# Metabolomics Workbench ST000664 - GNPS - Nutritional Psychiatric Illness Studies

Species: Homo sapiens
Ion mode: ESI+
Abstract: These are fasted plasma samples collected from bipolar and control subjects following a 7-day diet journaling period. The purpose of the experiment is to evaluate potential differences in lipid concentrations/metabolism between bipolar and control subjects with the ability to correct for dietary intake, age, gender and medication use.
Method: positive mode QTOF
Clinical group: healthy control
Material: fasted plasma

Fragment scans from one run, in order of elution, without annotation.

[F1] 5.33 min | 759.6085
184.073	31
701.555	100

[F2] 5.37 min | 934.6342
415.174	6
471.236	7
527.298	14
563.225	4
581.236	8
619.288	4
637.298	11
675.350	7
693.360	17
731.412	11
749.422	27
805.485	9
861.547	3
934.635	100

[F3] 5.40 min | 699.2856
59.064	19
184.075	100
369.357	35
515.494	28
540.463	57
640.447	93
664.495	48
675.533	32
697.530	97

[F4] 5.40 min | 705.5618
125.001	1
184.073	23
185.078	6
186.079	10
187.081	2
188.080	1
649.501	1
687.563	1
705.560	100

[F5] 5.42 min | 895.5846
184.074	20
701.555	100
895.585	18

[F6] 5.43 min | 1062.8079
184.074	12
540.469	7
664.464	13
665.456	2
699.533	3
701.556	66
702.564	4
723.536	100
724.551	5
725.580	2
764.499	3
1062.809	28

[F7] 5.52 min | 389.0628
116.968	29
134.978	5
195.036	100
371.057	20
389.067	6

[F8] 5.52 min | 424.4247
59.063	100
239.146	6
355.255	3
364.198	3
364.256	17
364.763	4
407.339	3
424.422	54

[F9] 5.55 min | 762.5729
184.072	17
704.515	100
762.577	27

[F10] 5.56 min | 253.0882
59.064	37
88.938	2
114.952	3
116.968	67
134.979	6
152.989	3
195.036	100
253.090	10

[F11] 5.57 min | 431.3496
116.969	3
151.077	3
165.091	4
166.094	4
167.069	9
167.097	2
195.036	11
203.105	2
207.102	2
221.113	2
235.130	1
237.082	16
413.335	2
431.353	100

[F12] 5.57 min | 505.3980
59.063	99
195.034	3
445.357	4
447.383	3
463.376	2
463.400	5
505.395	100

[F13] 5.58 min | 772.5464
184.073	14
529.484	1
578.465	1
652.473	1
653.462	2
653.491	1
711.534	1
712.540	13
772.543	100

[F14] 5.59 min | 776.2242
184.073	16
223.064	6
267.000	6
281.052	15
297.081	5
341.017	16
355.069	40
371.101	39
429.089	21
445.117	23
503.104	13
519.135	7
741.188	12
776.227	100

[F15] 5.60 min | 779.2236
184.073	100
185.078	11
282.049	6
341.027	6
355.063	7
356.067	6
357.067	11
372.099	11
373.097	8
445.119	7
571.939	6
721.582	10
744.186	17
779.228	69

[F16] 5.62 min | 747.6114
184.073	37
689.555	100

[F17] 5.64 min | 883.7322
184.072	20
437.358	13
469.347	63
689.552	100
883.730	10

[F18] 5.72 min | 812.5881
184.073	15
627.526	3
754.533	100
812.585	30

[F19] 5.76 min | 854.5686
184.073	14
577.516	42
837.546	5
854.565	100

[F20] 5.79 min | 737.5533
59.063	1
184.074	1
514.490	1
554.487	14
596.468	1
678.480	21
737.545	100

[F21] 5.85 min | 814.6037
184.073	14
756.548	100
814.600	16

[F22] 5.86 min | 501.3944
117.040	16
199.107	5
217.131	4
341.303	34
341.321	8
397.022	3
409.354	10
483.387	100
483.421	5
501.395	9

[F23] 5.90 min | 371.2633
116.968	3
118.919	5
136.933	4
162.946	25
184.074	3
195.036	3
222.020	5
239.140	4
240.029	3
252.152	3
264.266	13
354.367	4
362.260	36
371.264	100

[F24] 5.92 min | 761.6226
184.073	31
703.569	100
761.622	12

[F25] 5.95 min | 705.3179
125.000	3
184.074	100
185.076	34
186.078	14
687.564	4
703.313	2

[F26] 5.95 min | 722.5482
184.074	2
280.262	1
308.293	1
346.009	1
462.798	2
502.497	8
503.491	2
520.508	9
652.423	1
656.435	1
682.444	2
693.007	6
693.512	1
722.545	100

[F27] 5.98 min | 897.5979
184.073	20
703.570	100
897.593	18

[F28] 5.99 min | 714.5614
184.073	43
520.506	2
542.488	27
573.487	46
666.477	43
703.570	100
704.574	5

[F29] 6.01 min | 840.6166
184.074	12
782.563	100
840.616	14

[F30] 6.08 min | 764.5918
184.073	22
337.273	3
623.500	34
706.535	100

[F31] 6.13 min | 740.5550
184.074	17
557.508	2
599.499	51
681.497	4
692.496	2
729.585	3
740.546	100

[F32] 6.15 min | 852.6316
184.073	13
794.557	100

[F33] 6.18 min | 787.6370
184.073	29
711.561	2
727.569	3
728.465	3
729.584	100

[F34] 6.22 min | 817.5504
184.074	33
185.077	3
645.482	13
758.564	2
759.567	35
769.472	18
806.564	100
807.566	15
808.577	19
809.577	13
810.582	7

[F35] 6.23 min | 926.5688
184.074	10
732.550	100
926.577	25

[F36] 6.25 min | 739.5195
59.064	8
184.074	5
556.502	62
598.485	8
680.493	100

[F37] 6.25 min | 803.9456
184.074	53
185.076	5
621.482	4
745.476	4
782.564	95
783.568	100
784.572	21

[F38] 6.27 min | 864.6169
184.073	11
806.563	100
864.614	16

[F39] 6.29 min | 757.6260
125.000	2
184.073	100
185.077	3

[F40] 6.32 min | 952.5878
184.073	10
758.565	100
952.591	22

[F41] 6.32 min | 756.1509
184.073	100
185.078	3
733.684	2
734.541	2
735.558	2

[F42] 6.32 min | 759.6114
86.098	5
125.001	12
166.063	2
184.073	100
184.850	6
184.866	3
184.963	7
185.076	42
496.338	3
497.341	6
503.329	3
576.503	4
757.131	25

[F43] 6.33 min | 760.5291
86.098	3
125.000	6
184.073	100
185.076	57
186.078	31
497.341	2
498.342	2
758.126	12

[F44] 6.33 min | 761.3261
125.000	3
184.073	100
185.076	41
186.078	29
187.081	4
759.114	2

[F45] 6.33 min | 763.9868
184.075	3
579.530	7
623.499	100

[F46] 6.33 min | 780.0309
184.073	50
185.076	6
597.479	5
721.474	7
758.562	72
759.567	100
760.570	49

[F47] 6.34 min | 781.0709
184.072	100
185.075	14
575.499	21
597.483	49
598.486	32
721.473	68
722.468	21
722.495	24
758.564	43
759.561	39
759.591	11
760.569	77
761.576	45
762.575	15

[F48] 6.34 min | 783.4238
86.098	3
125.000	7
184.073	100
185.076	39
496.337	2
497.336	3
781.049	13

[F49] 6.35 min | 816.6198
184.073	14
758.563	100
816.615	14

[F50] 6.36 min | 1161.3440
184.073	11
758.562	65
759.563	11
780.549	14
781.545	12
782.559	100
783.569	12
804.547	7
805.543	5
806.562	9
1161.333	9

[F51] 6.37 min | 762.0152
86.098	2
125.000	4
184.073	100
185.076	41
186.078	31
187.081	5
759.121	2

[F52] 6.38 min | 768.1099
184.073	23
185.076	3
579.531	100
751.542	7
758.564	50
759.567	78
760.570	42
761.573	2

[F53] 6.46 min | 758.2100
86.098	5
125.000	10
166.062	2
184.073	100
184.850	4
184.963	8
185.168	3
478.327	2
496.337	8
502.328	4
575.499	3
756.128	20

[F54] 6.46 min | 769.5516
184.073	15
579.530	11
580.534	100
597.488	3
628.524	4
721.473	5
752.548	8
758.561	37
759.565	5
760.570	3
761.580	2

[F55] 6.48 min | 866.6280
184.073	11
808.579	100
866.630	16

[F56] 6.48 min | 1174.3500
184.073	18
746.563	28
747.567	10
758.565	66
759.566	24
780.544	36
781.548	14
782.562	40
784.577	100
785.582	18
806.559	54
808.578	36
809.581	16
1174.342	39

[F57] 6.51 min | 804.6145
184.073	40
621.483	14
745.471	14
746.564	100
758.559	3
782.565	14
783.566	12
784.578	57
785.578	7

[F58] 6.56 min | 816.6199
184.074	22
758.564	100
808.578	2

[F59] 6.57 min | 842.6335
184.073	12
784.577	100
842.630	13

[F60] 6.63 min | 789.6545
184.073	29
606.487	3
730.482	12
731.602	100
772.578	4
784.584	3

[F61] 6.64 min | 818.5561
184.074	100
185.076	4
635.498	17
759.491	19
759.570	10
760.573	78
784.586	5
785.587	4
808.578	5
809.586	7
810.597	9
811.599	6

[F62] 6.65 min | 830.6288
184.073	13
647.494	4
771.487	4
772.580	100
830.629	14

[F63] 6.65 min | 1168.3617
184.073	16
731.605	10
732.605	11
734.563	45
758.566	21
759.568	9
766.573	8
772.583	17
784.579	100
785.582	32
786.579	7
808.587	8
810.590	10
1168.346	28

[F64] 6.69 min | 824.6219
184.073	17
766.569	100

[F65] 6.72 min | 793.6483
125.001	3
184.074	100
185.077	18
527.331	3
652.534	6
734.565	6
735.568	76
760.581	4
784.579	8
785.585	7
791.038	4

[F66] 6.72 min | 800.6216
184.074	25
185.077	2
742.570	100
772.583	4
773.583	3

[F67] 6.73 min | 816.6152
184.074	25
757.510	4
758.566	100

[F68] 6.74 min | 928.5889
184.074	10
734.563	100
760.583	2
928.593	25

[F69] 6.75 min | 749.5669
184.074	32
185.078	10
186.080	8
266.281	7
279.270	7
280.281	6
364.258	45
365.263	32
385.275	89
386.276	100
508.260	7
608.504	35
731.518	7
746.565	6

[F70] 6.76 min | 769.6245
125.000	2
184.073	76
185.076	17
628.533	6
760.579	100
761.583	96
762.586	7
767.117	3

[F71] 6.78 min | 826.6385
184.073	15
768.583	100
826.637	22

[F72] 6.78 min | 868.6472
184.073	11
810.593	100
868.645	16

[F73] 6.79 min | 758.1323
125.000	3
184.073	100
185.076	6

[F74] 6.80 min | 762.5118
86.098	2
125.000	6
184.073	100
185.076	55
186.077	28
760.136	11

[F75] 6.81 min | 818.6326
184.074	16
760.579	100

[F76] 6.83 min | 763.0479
86.099	2
125.001	4
184.074	100
185.077	32
186.078	15
760.130	3

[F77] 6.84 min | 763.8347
125.001	3
184.074	100
185.077	46
186.079	32
187.082	4
761.136	5

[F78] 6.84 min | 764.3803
184.074	100
185.077	48
186.078	45
187.083	11
579.532	29
623.504	9
750.537	5
760.577	13
761.584	7

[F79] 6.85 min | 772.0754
125.001	2
184.074	100
185.077	7
577.514	2
599.497	7
600.503	4
723.487	8
724.489	7
760.576	60
761.582	53
762.581	3
766.571	2
772.072	11

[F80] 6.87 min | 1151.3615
184.073	11
599.491	2
723.475	4
723.502	4
745.601	3
758.617	2
760.578	92
761.560	4
761.586	11
762.575	4
782.560	100
783.563	13
1151.350	38

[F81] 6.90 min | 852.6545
184.072	11
794.599	100
852.647	16

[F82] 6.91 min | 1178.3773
184.073	13
759.558	2
760.581	100
761.579	10
783.558	2
786.594	94
787.599	15
808.579	5
809.589	3
810.591	94
811.596	10
812.611	2
1178.367	7

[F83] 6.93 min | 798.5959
125.001	1
184.073	24
786.589	11
787.602	3
788.591	1
796.030	1
798.595	100

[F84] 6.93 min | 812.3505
125.000	4
184.073	100
185.076	38
186.078	14
809.985	8

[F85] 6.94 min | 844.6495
184.073	12
786.595	100
844.645	16

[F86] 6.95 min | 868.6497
184.073	11
810.595	100
868.648	16

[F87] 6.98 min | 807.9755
184.073	47
185.076	5
625.513	4
749.506	4
786.596	89
787.599	100
788.602	25

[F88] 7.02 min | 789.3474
125.000	3
184.073	100
185.076	39
186.078	26
187.081	3
774.597	5
786.597	7
787.070	5
787.597	4

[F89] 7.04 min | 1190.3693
184.073	9
625.514	3
749.509	6
760.582	3
774.595	10
786.595	100
787.598	17
788.602	4
808.576	95
809.573	9
810.596	8
811.599	4
1190.366	45

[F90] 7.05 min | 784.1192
125.001	2
184.073	100
185.076	6

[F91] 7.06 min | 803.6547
124.999	1
184.073	26
604.534	3
743.564	1
744.581	1
745.539	1
745.593	13
785.629	1
785.658	1
786.596	12
796.573	1
798.629	1
801.086	1
803.657	100
